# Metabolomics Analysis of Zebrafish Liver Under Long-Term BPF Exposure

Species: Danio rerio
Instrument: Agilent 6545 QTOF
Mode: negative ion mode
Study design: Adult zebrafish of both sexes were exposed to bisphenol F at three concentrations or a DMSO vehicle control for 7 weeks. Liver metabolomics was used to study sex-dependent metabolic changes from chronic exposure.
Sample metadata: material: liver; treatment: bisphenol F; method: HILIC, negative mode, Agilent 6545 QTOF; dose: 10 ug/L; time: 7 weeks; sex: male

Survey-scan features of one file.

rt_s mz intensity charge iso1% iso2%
55 321.2 7.1e3 1 15 9
55 265.1 2.7e3 1 13 -
55 535.3 8.2e2 - - -
55 590.4 5.7e2 - - -
55 387.2 5.5e2 - - -
55 353.2 4.8e2 - - -
55 373.2 4.7e2 - - -
55 563.5 3.1e2 - - -
56 315.1 8.1e2 - - -
56 719.5 3.5e2 - - -
57 255.2 6.5e5 1 14 1
57 283.3 4.1e5 1 14 1
57 329.3 2.4e3 - - -
57 305.2 1.3e3 - - -
57 339.3 4.8e2 - - -
57 309.3 4.0e2 - - -
58 834.5 2.7e4 1 41 17
58 281.3 2.3e4 1 18 -
58 885.6 9.5e3 1 37 10
58 279.2 4.2e3 1 17 -
58 301.2 3.6e3 1 22 -
58 883.5 3.1e3 1 48 -
58 806.5 2.6e3 1 43 -
58 297.2 1.3e3 - - -
58 810.5 1.2e3 1 41 -
58 909.6 1.1e3 1 48 -
58 808.5 9.8e2 - - -
58 539.5 8.0e2 - - -
58 299.2 6.9e2 - - -
58 857.5 6.7e2 - - -
58 881.6 6.3e2 - - -
58 832.5 6.1e2 - - -
58 253.2 5.4e2 - - -
58 605.4 5.0e2 - - -
58 907.5 4.9e2 - - -
58 301.2 4.8e2 - - -
58 591.4 3.0e2 - - -
59 227.2 3.3e3 1 15 -
59 654.3 1.2e3 - - -
59 309.2 1.0e3 - - -
